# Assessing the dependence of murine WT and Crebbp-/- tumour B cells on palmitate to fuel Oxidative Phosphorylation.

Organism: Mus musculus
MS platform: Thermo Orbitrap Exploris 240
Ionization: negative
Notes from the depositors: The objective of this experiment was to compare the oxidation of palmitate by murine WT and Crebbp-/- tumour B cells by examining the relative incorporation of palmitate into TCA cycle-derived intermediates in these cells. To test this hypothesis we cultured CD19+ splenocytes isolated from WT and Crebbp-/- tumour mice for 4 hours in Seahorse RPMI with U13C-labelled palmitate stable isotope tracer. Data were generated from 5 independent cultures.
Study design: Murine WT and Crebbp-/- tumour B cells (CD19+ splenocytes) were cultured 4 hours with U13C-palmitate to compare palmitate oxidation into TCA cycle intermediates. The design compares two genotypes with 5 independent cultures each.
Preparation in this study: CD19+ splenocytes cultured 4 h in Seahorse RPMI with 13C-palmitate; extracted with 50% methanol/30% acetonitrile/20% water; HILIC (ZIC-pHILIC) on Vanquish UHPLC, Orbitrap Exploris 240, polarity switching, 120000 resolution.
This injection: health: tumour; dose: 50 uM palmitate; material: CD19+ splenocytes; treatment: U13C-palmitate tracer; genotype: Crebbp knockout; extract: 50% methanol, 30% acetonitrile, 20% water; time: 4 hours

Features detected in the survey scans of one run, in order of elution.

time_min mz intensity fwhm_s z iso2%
0.11 106.041 1.4e5 4 - -
0.15 237.124 7.0e5 10 - -
0.25 79.957 7.9e4 5 - -
0.31 76.988 4.3e4 5 - -
0.36 165.058 1.2e5 11 - -
0.42 106.041 4.5e5 4 - -
0.42 91.030 9.4e4 4 - -
0.54 73.030 5.0e5 18 - -
0.58 83.025 1.3e5 4 - -
0.58 107.036 1.0e5 7 - -
0.58 91.030 8.6e4 4 - -
0.63 116.929 2.1e5 25 - -
0.63 328.016 3.7e4 19 - -
0.65 194.906 1.7e5 19 - -
0.66 165.058 1.1e5 13 - -
0.70 79.957 8.3e4 12 - -
0.78 166.059 5.5e4 24 - -
0.81 206.047 5.8e5 33 - -
0.81 79.957 8.7e4 6 - -
0.86 166.050 6.1e4 23 - -
0.86 76.988 3.8e4 9 - -
0.97 166.059 4.8e4 18 - -
0.99 165.058 1.1e5 19 - -
1.00 79.957 8.7e4 9 - -
1.03 106.041 2.1e5 8 - -
1.05 165.058 1.1e5 8 - -
1.11 79.957 8.7e4 10 - -
1.14 98.394 1.5e5 6 - -
1.16 821.535 1.2e5 6 - -
1.16 592.364 1.0e5 7 2 -
1.16 856.510 6.9e4 5 - -
1.16 843.518 6.2e4 8 - -
1.17 763.572 6.8e5 8 - -
1.17 771.518 4.9e5 10 - -
1.17 769.503 3.6e5 8 - -
1.17 795.519 3.0e5 7 1 -
1.17 723.479 2.7e5 8 2 -
1.17 745.503 2.6e5 7 - -
1.17 781.632 2.4e5 7 - -
1.17 819.519 2.4e5 7 1 -
1.17 779.626 1.9e5 10 1 -
1.17 797.535 1.9e5 6 1 -
1.17 710.471 1.8e5 7 2 -
1.17 765.578 1.7e5 6 - -
1.17 793.502 1.4e5 6 - -
1.17 761.556 1.0e5 9 - -
1.17 785.556 9.6e4 6 - -
1.17 841.503 6.9e4 5 - -
1.17 789.587 6.9e4 7 - -
1.17 743.487 5.1e4 6 - -
1.19 106.041 6.9e5 5 - -
1.19 861.550 6.2e5 8 1 20
1.19 832.514 4.7e5 7 - -
1.19 833.518 4.2e5 8 - -
1.19 92.726 3.0e5 6 - -
1.19 392.761 2.5e5 9 2 -
1.19 109.041 2.4e5 5 - -
1.19 869.554 2.2e5 8 1 -
1.19 83.025 2.0e5 5 - -
1.19 817.503 1.6e5 6 1 -
1.19 871.534 1.6e5 11 1 -
1.19 92.838 1.5e5 6 - -
1.19 826.583 1.4e5 8 - -
1.19 91.030 1.4e5 6 - -
1.19 824.568 1.4e5 6 - -
1.19 418.777 1.3e5 8 2 -
1.19 83.058 1.3e5 9 - -
1.19 666.060 9.0e4 9 - -
1.19 792.518 8.7e4 5 - -
1.19 828.590 6.9e4 5 - -
1.19 799.551 6.6e4 6 - -
1.19 83.170 4.7e4 5 - -
1.19 92.949 3.8e4 4 - -
1.21 873.572 7.0e5 10 1 16
1.21 416.761 6.3e5 7 2 -
1.21 98.395 5.0e5 6 - -
1.21 822.552 3.8e5 7 1 -
1.21 784.514 3.8e5 7 1 -
1.21 782.498 3.5e5 8 1 -
1.21 473.283 3.4e5 9 1 -
1.21 881.519 2.5e5 8 1 -
1.21 98.507 2.4e5 7 - -
1.21 852.591 2.4e5 6 - -
1.21 732.482 1.5e5 8 - -
1.21 850.583 1.5e5 6 - -
1.21 851.587 1.4e5 12 - -
1.21 402.745 1.4e5 3 - -
1.21 87.393 1.2e5 7 - -
1.21 98.171 1.1e5 7 - -
1.21 872.568 1.0e5 6 - -
1.21 848.545 8.1e4 6 - -
1.21 95.281 8.1e4 7 - -
1.21 90.059 8.0e4 6 - -
1.21 849.574 6.4e4 6 - -
1.21 719.486 6.3e4 5 - -
1.21 855.503 6.2e4 6 - -
1.21 98.618 5.7e4 6 - -
1.22 775.549 6.2e5 18 - -
1.22 758.498 5.2e5 7 1 -
1.22 309.174 2.7e5 10 - -
1.22 421.226 2.5e5 10 1 -
1.22 764.579 2.2e5 12 - -
1.22 404.761 2.0e5 7 2 -
1.22 362.237 1.1e5 11 - -
1.22 794.571 1.1e5 4 - -
1.22 72.009 6.5e4 73 - -
1.22 899.588 6.3e4 6 - -
1.24 339.200 5.8e5 13 1 -
1.24 776.560 5.1e5 22 1 -
1.24 723.516 3.2e5 22 - -
1.24 725.533 2.1e5 14 - -
1.24 770.509 1.4e5 15 - -
1.24 379.753 1.3e5 10 - -
1.24 82.946 1.1e5 17 - -
1.24 795.575 1.1e5 5 - -
1.24 84.724 8.5e4 10 - -
1.24 787.512 8.4e4 11 - -
1.24 397.227 8.1e4 6 - -
1.24 83.170 6.3e4 7 - -
1.24 72.825 6.2e4 5 - -
1.25 395.244 3.0e5 10 - -
1.25 754.562 2.8e5 16 - -
1.25 293.180 2.6e5 8 - -
1.25 780.577 2.5e5 17 1 -
1.25 587.385 1.9e5 10 2 -
1.25 70.816 1.8e5 19 - -
1.25 698.513 1.1e5 14 - -
1.25 85.172 9.3e4 18 - -
1.25 700.300 8.3e4 7 - -
1.25 87.838 6.3e4 6 - -
1.25 141.021 5.0e4 16 - -
1.27 782.594 2.1e5 18 1 73
1.27 77.477 1.9e5 6 - -
1.27 279.164 1.1e5 6 - -
1.27 378.291 9.2e4 8 - -
1.27 300.939 9.2e4 5 - -
1.27 331.264 7.3e4 5 - -
1.27 262.145 6.6e4 10 - -
1.28 765.528 7.0e5 17 - -
1.28 751.548 5.9e5 21 - -
1.28 716.524 4.4e5 22 - -
1.28 279.233 3.7e5 13 1 -
1.28 250.145 3.1e5 9 - -
1.28 779.581 2.5e5 23 - -
1.28 852.575 2.2e5 19 - -
1.28 894.587 2.0e5 19 - -
1.28 726.545 1.8e5 24 - -
1.28 367.358 1.2e5 15 - -
1.28 309.280 1.1e5 8 - -
1.28 552.558 9.1e4 10 - -
1.28 329.249 8.5e4 5 - -
1.30 740.525 6.3e5 22 1 -
1.30 241.217 6.0e5 20 - -
1.30 297.153 5.0e5 12 1 -
1.30 681.297 3.5e5 11 1 -
1.30 253.217 2.8e5 26 - -
1.30 702.545 2.5e5 18 - -
1.30 326.234 2.2e5 10 - -
1.30 878.592 2.1e5 19 1 -
1.30 303.233 2.0e5 10 - -
1.30 830.592 1.9e5 18 - -
1.30 856.603 1.5e5 14 - -
1.30 657.428 1.4e5 13 - -
1.30 447.064 1.4e5 5 - -
1.30 770.620 1.4e5 19 - -
1.30 779.563 1.4e5 20 - -
1.30 239.129 1.3e5 7 - -
1.30 267.144 1.3e5 8 - -
1.30 342.228 1.3e5 6 - -
1.30 701.532 1.2e5 21 - -
1.30 655.148 1.0e5 6 - -
1.30 239.093 9.2e4 13 - -
1.30 183.139 9.1e4 16 - -
1.30 396.247 9.0e4 7 - -
1.30 307.264 8.7e4 7 - -
1.30 93.618 8.5e4 16 - -
1.30 736.491 7.3e4 10 - -
1.30 815.565 7.2e4 11 - -
1.31 742.540 7.0e5 23 - -
1.31 724.530 4.5e5 22 - -
1.31 297.244 4.2e5 16 - -
1.31 313.079 3.5e5 14 - -
1.31 768.546 2.8e5 17 1 -
1.31 892.571 2.5e5 13 - -
1.31 823.581 1.7e5 20 - -
1.31 786.508 1.7e5 17 - -
1.31 688.492 1.5e5 20 - -
1.31 536.505 1.4e5 14 - -
1.31 429.374 1.4e5 14 - -
1.31 90.951 1.4e5 20 - -
1.31 873.603 1.1e5 20 - -
1.31 671.466 8.3e4 7 - -
1.31 698.558 7.9e4 11 - -
1.33 847.590 7.1e5 21 - -
1.33 858.609 5.9e5 17 1 30
1.33 115.030 4.7e5 7 - -
1.33 315.254 4.0e5 10 - -
1.33 834.609 3.2e5 19 1 -
1.33 271.228 3.0e5 10 - -
1.33 828.575 2.9e5 20 - -
1.33 269.212 2.5e5 12 - -
1.33 293.176 2.5e5 10 - -
1.33 353.200 1.6e5 13 - -
1.33 255.253 1.5e5 11 - -
1.33 258.240 1.5e5 16 - -
1.33 673.481 1.4e5 18 - -
1.33 644.599 1.4e5 12 - -
1.33 269.140 1.3e5 8 - -
1.33 639.153 1.2e5 12 - -
1.33 401.327 1.0e5 10 - -
1.33 269.280 8.6e4 7 - -
1.33 780.540 8.2e4 15 - -
1.33 241.072 7.4e4 13 - -
1.34 714.508 6.2e5 22 1 -
1.34 199.170 6.0e5 9 - -
1.34 228.205 5.3e5 13 - -
1.34 826.663 4.2e5 19 - -
1.34 867.559 3.9e5 20 - -
1.34 810.609 3.1e5 21 - -
1.34 311.099 2.5e5 11 - -
1.34 373.277 2.4e5 15 - -
1.34 390.286 2.4e5 11 - -
1.34 840.540 2.3e5 16 1 -
1.34 886.640 1.9e5 10 - -
1.34 376.315 1.8e5 12 - -
1.34 255.213 1.8e5 15 - -
1.34 433.155 1.7e5 6 - -
1.34 766.598 1.6e5 16 - -
1.34 613.541 1.6e5 10 - -
1.34 431.338 1.5e5 10 - -
1.34 240.059 1.5e5 10 - -
1.34 226.929 1.4e5 19 - -
1.34 195.070 1.4e5 9 - -
1.34 832.570 8.6e4 6 - -
1.34 243.196 8.2e4 9 - -
1.34 227.165 7.8e4 6 - -
1.34 712.294 7.6e4 9 - -
1.36 794.555 7.1e5 20 - -
1.36 722.513 6.6e5 23 - -
1.36 778.561 4.3e5 20 - -
1.36 804.575 3.6e5 18 1 -
1.36 816.539 3.6e5 14 1 -
1.36 255.219 3.0e5 14 - -
1.36 700.529 2.1e5 19 - -
1.36 372.275 1.7e5 15 - -
1.36 853.579 1.7e5 17 - -
1.36 882.609 1.7e5 18 - -
1.36 524.299 1.6e5 10 - -
1.36 888.647 1.4e5 13 - -
1.36 377.307 1.3e5 7 - -
1.36 806.555 1.3e5 20 - -
1.36 831.595 1.3e5 17 - -
1.36 857.607 1.2e5 19 - -
1.36 895.590 1.0e5 13 - -
1.36 93.842 6.3e4 9 - -
1.37 149.108 7.2e5 63 - -
1.37 752.561 6.7e5 23 1 -
1.37 171.139 4.8e5 9 - -
1.37 854.592 4.1e5 21 1 -
1.37 808.595 3.9e5 20 - -
1.37 824.647 3.1e5 16 1 -
1.37 256.227 2.8e5 15 - -
1.37 717.527 2.4e5 19 - -
1.37 401.308 2.3e5 14 - -
1.37 884.624 2.1e5 13 - -
1.37 371.280 2.1e5 11 - -
1.37 829.579 1.9e5 18 - -
1.37 115.040 1.9e5 36 - -
1.37 165.058 1.8e5 19 - -
1.37 373.045 1.7e5 12 - -
1.37 418.317 1.5e5 16 - -
1.37 298.247 1.1e5 8 - -
1.37 854.685 1.1e5 20 - -
1.37 71.067 1.0e5 13 - -
1.37 224.028 9.7e4 15 - -
1.37 316.257 8.9e4 6 - -
1.37 838.631 8.0e4 8 - -
1.39 836.625 5.6e5 19 - -
1.39 70.816 5.4e5 16 - -
1.39 403.306 3.7e5 13 - -
1.39 743.543 3.4e5 25 1 -
1.39 389.291 3.0e5 15 - -
1.39 299.259 2.6e5 15 - -
1.39 848.597 2.5e5 20 - -
1.39 401.291 2.4e5 15 - -
1.39 712.578 2.4e5 14 - -
1.39 233.155 2.2e5 11 - -
1.39 373.260 1.8e5 13 - -
1.39 373.296 1.8e5 16 - -
1.39 552.273 1.7e5 12 - -
1.39 375.275 1.5e5 16 - -
1.39 795.668 1.4e5 17 - -
1.39 307.166 1.4e5 30 - -
1.39 703.548 1.3e5 19 - -
1.39 253.145 1.3e5 8 - -
1.39 893.574 1.2e5 17 - -
1.39 242.221 1.2e5 19 - -
1.39 197.082 1.0e5 5 - -
1.39 235.121 8.4e4 17 - -
1.40 375.311 6.4e5 14 - -
1.40 685.543 5.9e5 15 1 -
1.40 687.578 5.1e5 12 1 -
1.40 741.606 3.5e5 15 1 -
1.40 684.547 2.7e5 10 - -
1.40 715.610 2.4e5 10 1 -
1.40 400.307 1.8e5 9 - -
1.40 599.320 1.6e5 11 - -
1.40 339.327 1.5e5 16 - -
1.40 297.280 1.5e5 18 - -
1.40 356.281 1.3e5 10 - -
1.40 896.601 1.0e5 14 - -
1.40 181.054 9.9e4 10 - -
1.40 223.134 9.3e4 11 - -
1.40 807.559 9.1e4 7 - -
1.40 808.667 8.8e4 7 - -
1.40 336.327 7.9e4 8 - -
1.40 225.150 7.8e4 6 - -
1.42 284.263 4.0e5 16 - -
1.42 659.547 3.7e5 11 1 -
1.42 365.246 3.6e5 13 - -
1.42 778.577 3.0e5 23 - -
1.42 666.536 2.5e5 11 - -
1.42 385.179 2.2e5 12 - -
1.42 832.608 1.7e5 19 - -
1.42 342.135 1.6e5 22 - -
1.42 155.108 1.2e5 18 - -
1.42 740.610 8.3e4 6 - -
1.42 221.155 7.0e4 29 - -
1.43 480.309 4.0e5 11 1 -
1.43 795.558 3.1e5 20 1 -
1.43 256.229 2.6e5 4 - -
1.43 417.322 2.2e5 15 - -
1.43 728.560 1.8e5 22 1 -
1.43 722.599 1.7e5 15 - -
1.43 91.175 1.6e5 21 - -
1.43 169.123 1.4e5 22 - -
1.43 355.266 1.3e5 11 - -
1.43 325.156 1.0e5 27 - -
1.43 113.061 9.9e4 40 - -
1.43 872.658 9.6e4 20 - -
1.43 224.056 8.7e4 9 - -
1.43 419.320 6.3e4 9 - -
1.45 414.200 4.2e5 14 - -
1.45 694.568 3.6e5 15 - -
1.46 437.267 3.2e5 12 - -
1.46 185.118 2.7e5 9 - -
1.46 464.315 2.4e5 10 - -
1.46 166.040 2.0e5 7 - -
1.46 872.599 1.9e5 22 - -
1.46 255.248 1.9e5 14 - -
1.46 837.628 1.8e5 21 - -
1.46 524.278 1.8e5 7 - -
1.46 768.614 1.5e5 23 - -
1.46 478.294 1.5e5 6 - -
1.46 849.605 1.4e5 19 - -
1.46 199.134 1.3e5 17 - -
1.46 809.600 1.2e5 16 - -
1.46 226.931 1.1e5 13 - -
1.46 796.625 1.0e5 10 - -
1.46 604.326 9.8e4 7 - -
1.46 852.678 8.9e4 16 - -
1.46 91.287 7.8e4 16 - -
1.48 283.275 6.0e5 6 - -
1.48 145.052 5.6e5 4 - -
1.48 482.254 4.2e5 11 2 -
1.48 131.036 2.8e5 7 - -
1.48 283.279 2.2e5 16 - -
1.48 873.671 2.0e5 13 - -
1.48 330.273 1.8e5 16 - -
1.48 99.020 1.7e5 14 - -
1.48 568.362 1.2e5 8 - -
1.48 362.267 1.1e5 9 - -
1.48 462.299 1.0e5 7 - -
1.48 468.332 9.9e4 5 - -
1.48 149.010 9.7e4 14 - -
1.48 215.129 7.7e4 14 - -
1.49 582.341 6.2e5 9 1 -
1.49 570.341 3.8e5 9 - -
1.49 452.278 3.7e5 9 1 -
1.49 255.245 3.4e5 13 - -
1.49 242.176 3.2e5 5 - -
1.49 436.283 2.7e5 10 - -
1.49 143.108 2.5e5 6 - -
1.49 871.654 2.3e5 12 - -
1.49 468.239 1.4e5 12 - -
1.49 328.213 1.3e5 4 - -
1.49 225.080 1.2e5 6 - -
1.49 167.108 1.1e5 21 - -
1.49 189.140 9.7e4 10 - -
1.49 213.113 8.9e4 6 - -
1.49 494.325 8.6e4 5 - -
1.49 580.326 8.6e4 5 - -
1.49 146.025 8.5e4 294 - -
1.49 208.098 7.6e4 12 - -
1.49 257.176 7.1e4 8 - -
1.49 181.087 7.0e4 13 - -
1.49 471.313 6.3e4 14 - -
1.51 409.236 5.4e5 7 1 -
1.51 542.346 2.8e5 7 1 -
1.51 572.379 2.7e5 7 - -
